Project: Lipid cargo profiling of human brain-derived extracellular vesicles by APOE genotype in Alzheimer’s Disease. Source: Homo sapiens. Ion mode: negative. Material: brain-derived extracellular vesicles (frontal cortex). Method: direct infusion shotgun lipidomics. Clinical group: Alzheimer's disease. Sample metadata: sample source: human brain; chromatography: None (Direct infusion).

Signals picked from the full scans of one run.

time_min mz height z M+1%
2.22 898.511 1.5e5 - -
2.22 802.525 1.5e5 - -
2.22 560.456 1.4e5 - -
2.22 861.552 1.4e5 - -
2.22 641.352 1.4e5 - -
2.22 942.929 1.3e5 - -
2.22 850.526 1.3e5 1 48
2.22 866.594 1.3e5 1 68
2.22 680.577 1.3e5 1 37
2.22 696.608 1.2e5 - -
2.22 860.944 1.2e5 - -
2.22 655.509 1.2e5 - -
2.22 564.332 1.1e5 - -
2.22 771.520 1.1e5 - -
2.22 590.953 1.0e5 - -
2.22 668.380 1.0e5 - -
2.22 675.272 1.0e5 - -
2.22 866.521 1.0e5 1 74
2.22 587.320 1.0e5 - -
2.22 578.276 1.0e5 - -
2.22 776.439 1.0e5 - -
2.22 904.657 9.8e4 1 68
2.22 800.511 9.8e4 - -
2.22 743.444 9.6e4 - -
2.22 823.535 9.6e4 - -
2.22 619.919 9.5e4 - -
2.22 868.953 9.3e4 - -
2.22 914.542 9.0e4 - -
2.22 898.547 8.7e4 - -
2.22 660.450 8.7e4 - -
2.22 760.552 8.5e4 - -
2.22 715.005 8.4e4 - -
2.22 902.545 8.0e4 - -
2.22 843.598 7.9e4 - -
2.22 910.557 7.8e4 - -
2.22 800.936 7.6e4 - -
2.22 754.541 7.6e4 - -
2.22 726.442 7.6e4 - -
2.22 696.375 7.5e4 - -
2.22 751.006 7.5e4 - -
2.22 664.349 7.2e4 - -
2.22 634.337 7.2e4 - -
2.22 976.932 7.1e4 - -
2.22 901.528 7.0e4 - -
2.22 736.489 6.7e4 - -
2.22 654.364 6.6e4 - -
2.22 711.982 6.3e4 - -
2.22 597.430 1.1e5 1 48
2.22 782.535 7.3e4 - -
2.22 641.950 6.5e4 - -
2.23 824.547 6.4e5 1 46
2.23 701.514 3.9e5 1 42
2.23 758.536 2.5e5 1 40
2.23 882.515 1.8e5 1 44
2.23 818.535 1.5e5 1 61
2.23 778.541 1.2e5 - -
2.23 808.513 1.0e5 - -
2.23 559.143 8.3e4 - -
2.23 887.612 7.0e4 - -
2.23 856.500 6.9e4 - -
2.23 708.939 6.6e4 - -
2.23 721.505 6.3e4 - -
2.23 750.938 6.3e4 - -
2.24 745.560 8.5e4 - -
2.26 684.946 6.8e4 - -
2.30 759.943 1.2e5 - -
2.30 925.928 1.0e5 - -
2.30 728.513 7.4e4 - -
2.31 593.452 6.7e4 - -
2.32 757.505 6.2e4 - -
2.35 767.567 2.6e5 - -
2.35 696.608 9.5e4 - -
2.35 798.554 6.9e4 - -
2.35 568.441 1.4e5 - -
2.35 916.522 1.1e5 - -
2.35 725.478 1.0e5 - -
2.35 684.609 8.7e4 1 55
2.35 809.939 8.0e4 - -
2.35 717.529 6.4e4 - -
2.36 566.444 4.7e5 - -
2.36 778.541 1.1e5 - -
2.36 826.560 6.7e4 - -
2.37 840.576 2.5e5 - -
2.37 904.657 9.8e4 - -
2.37 806.572 7.1e4 - -
2.37 859.527 6.8e4 - -
2.37 711.982 6.7e4 - -
2.38 700.487 6.8e4 - -
2.38 618.342 6.6e4 - -
2.40 654.306 6.5e4 - -
2.42 567.437 3.4e5 - -
2.42 898.511 1.9e5 1 48
2.42 866.522 1.2e5 - -
2.42 776.439 1.2e5 - -
2.42 744.520 9.5e4 - -
2.42 883.519 8.9e4 - -
2.42 949.568 8.9e4 - -
2.42 819.539 8.4e4 - -
2.42 872.533 7.2e4 - -
2.42 797.535 6.8e4 - -
2.42 976.933 6.5e4 - -
2.42 930.502 6.4e4 - -
2.42 811.570 6.4e4 - -
2.42 819.521 6.4e4 - -
2.43 787.535 1.3e6 - -
2.43 565.440 1.1e6 - -
2.43 790.554 9.9e5 1 14
2.43 810.531 9.2e5 1 53
2.43 816.579 6.3e5 - -
2.43 802.562 4.2e5 - -
2.43 852.578 4.1e5 - -
2.43 813.551 3.1e5 - -
2.43 863.568 3.1e5 - -
2.43 567.537 2.0e5 1 32
2.43 918.637 1.9e5 - -
2.43 833.556 1.8e5 - -
2.43 724.488 1.8e5 - -
2.43 917.661 1.8e5 - -
2.43 834.566 1.7e5 - -
2.43 920.653 1.6e5 - -
2.43 597.430 1.5e5 1 33
2.43 891.646 1.5e5 - -
2.43 837.585 1.5e5 - -
2.43 933.656 1.3e5 - -
2.43 867.597 1.3e5 - -
2.43 826.557 1.3e5 1 62
2.43 786.569 1.3e5 1 66
2.43 751.530 1.2e5 - -
2.43 814.527 1.2e5 - -
2.43 581.330 1.2e5 - -
2.43 685.593 1.1e5 - -
2.43 794.571 1.1e5 - -
2.43 965.564 1.1e5 - -
2.43 910.556 1.1e5 - -
2.43 619.919 1.0e5 - -
2.43 784.516 1.0e5 - -
2.43 832.517 9.9e4 - -
2.43 807.537 9.7e4 - -
2.43 559.474 9.6e4 - -
2.43 876.626 9.5e4 - -
2.43 809.518 9.3e4 - -
2.43 896.495 9.0e4 - -
2.43 912.491 9.0e4 - -
2.43 782.535 8.8e4 - -
2.43 769.505 8.7e4 - -
2.43 751.006 8.7e4 - -
2.43 674.486 8.4e4 - -
2.43 865.581 8.4e4 - -
2.43 887.613 8.4e4 - -
2.43 905.661 7.8e4 - -
2.43 718.396 7.7e4 - -
2.43 654.364 7.6e4 - -
2.43 852.541 7.6e4 - -
2.43 918.543 7.6e4 - -
2.43 700.502 7.4e4 - -
2.43 758.499 7.1e4 - -
2.43 812.583 7.0e4 - -
2.43 886.512 7.0e4 - -
2.43 879.610 6.9e4 - -
2.43 950.536 6.8e4 - -
2.43 694.476 6.4e4 - -
2.44 833.521 1.1e5 - -
2.44 762.522 1.1e5 - -
2.44 726.948 8.4e4 - -
2.44 567.447 6.3e4 - -
2.46 826.562 9.6e4 - -
2.46 947.517 6.6e4 - -
2.49 901.528 6.6e4 - -
2.55 699.982 8.1e4 - -
2.56 627.533 7.8e4 - -
2.60 688.385 7.4e4 - -
2.60 651.478 6.6e4 - -
2.60 662.369 6.3e4 - -
2.65 840.576 2.1e5 - -
2.65 619.417 1.5e5 - -
2.65 825.310 6.7e4 - -
2.71 749.496 7.7e4 - -
2.71 875.932 7.0e4 - -
2.75 842.520 7.8e4 - -
2.78 790.539 8.2e4 - -
2.78 581.459 6.9e4 - -
2.78 726.948 6.7e4 - -
2.78 904.951 6.4e4 - -
2.80 840.576 2.1e5 - -
2.80 678.437 6.5e4 - -
2.81 738.504 2.6e5 - -
2.81 736.489 1.2e5 - -
2.81 557.401 7.8e4 - -
2.81 845.539 7.7e4 - -
2.81 904.559 6.8e4 - -
2.82 843.597 9.3e4 - -
2.83 711.481 9.2e4 - -
2.83 684.608 7.6e4 - -
2.88 567.537 1.8e5 - -
2.88 646.616 7.3e4 - -
2.88 812.583 6.5e4 - -
2.88 825.310 6.5e4 - -
2.88 624.353 6.2e4 - -
2.88 859.534 6.2e4 - -
2.89 769.505 6.4e4 - -
2.90 749.998 7.9e4 - -
2.90 775.938 6.9e4 - -
2.96 563.506 7.9e4 - -
2.96 700.487 6.5e4 - -
2.97 565.521 2.1e5 1 45
2.97 723.983 9.5e4 - -
2.97 699.480 8.5e4 - -
2.97 725.941 7.0e4 - -
2.97 947.517 6.3e4 - -
2.97 750.503 1.0e5 - -
2.97 715.510 6.3e4 - -
2.99 564.537 4.2e5 1 40
2.99 834.587 4.0e5 1 53
2.99 840.577 2.1e5 - -
2.99 808.573 1.4e5 - -
2.99 759.539 1.2e5 - -
2.99 728.515 1.0e5 - -
2.99 805.610 1.0e5 1 52
2.99 810.495 8.6e4 - -
2.99 559.474 8.6e4 - -
2.99 826.560 8.2e4 - -
2.99 711.982 7.5e4 - -
2.99 728.563 7.4e4 - -
2.99 716.416 6.8e4 - -
2.99 874.657 6.7e4 - -
3.00 914.587 8.1e4 - -
3.00 555.443 7.0e4 - -
3.00 563.525 6.9e4 - -
3.00 684.608 6.4e4 - -
3.05 856.573 7.0e4 - -
3.05 804.957 6.9e4 - -
3.11 568.540 7.9e4 - -
3.11 751.006 6.9e4 - -
3.11 749.495 6.4e4 - -
3.11 711.309 1.3e6 1 40
3.11 562.522 1.4e5 - -
3.11 790.539 1.4e5 - -
3.11 862.620 9.2e4 - -
3.11 759.943 8.0e4 - -
3.11 651.477 7.4e4 - -
3.11 654.306 7.3e4 - -
3.11 832.516 7.2e4 - -
3.11 638.369 7.0e4 - -
3.11 765.530 6.7e4 - -
3.11 859.525 6.7e4 - -
3.11 583.417 6.4e4 - -
3.12 798.554 8.3e4 - -
3.19 826.562 7.0e4 - -
3.22 840.578 1.9e5 - -
3.22 585.433 9.1e4 - -
3.22 557.401 8.7e4 - -
3.26 572.310 1.0e5 - -
3.27 830.556 7.6e4 - -
3.28 842.520 6.8e4 - -
3.29 795.575 6.9e4 - -
3.29 858.552 6.4e4 - -
3.32 982.846 1.5e5 - -
3.32 832.516 7.3e4 - -
3.32 819.521 7.1e4 - -
3.32 751.006 6.6e4 - -
3.32 716.416 6.3e4 - -
3.33 797.568 6.3e4 - -
3.36 822.565 8.2e4 - -
3.37 826.561 1.0e5 - -
3.37 815.530 7.3e4 - -
3.37 825.935 7.1e4 - -
3.37 874.511 6.8e4 - -
3.37 787.857 6.8e4 - -
3.37 912.527 6.7e4 - -
3.44 858.662 7.4e4 - -
3.45 809.576 6.8e4 - -
3.48 793.561 6.5e4 - -
3.53 797.568 7.4e4 - -
3.53 856.573 7.4e4 - -
3.55 780.536 6.9e4 - -
3.56 809.518 8.5e4 - -
3.56 758.499 6.9e4 - -
3.57 769.505 6.6e4 - -
3.60 840.577 2.1e5 - -
3.60 601.324 1.3e5 - -
3.60 576.956 7.5e4 - -
3.60 973.438 7.4e4 - -
3.60 643.557 6.5e4 - -
3.60 947.469 6.3e4 - -
3.63 826.560 8.4e4 - -
3.66 566.525 7.4e4 - -
3.66 795.575 6.6e4 - -
3.68 684.609 7.6e4 - -
3.70 664.385 6.7e4 - -
3.74 914.587 6.9e4 - -
3.75 797.568 8.1e4 - -
3.77 840.577 1.8e5 - -
3.86 876.626 7.1e4 - -
3.93 660.556 6.5e4 - -
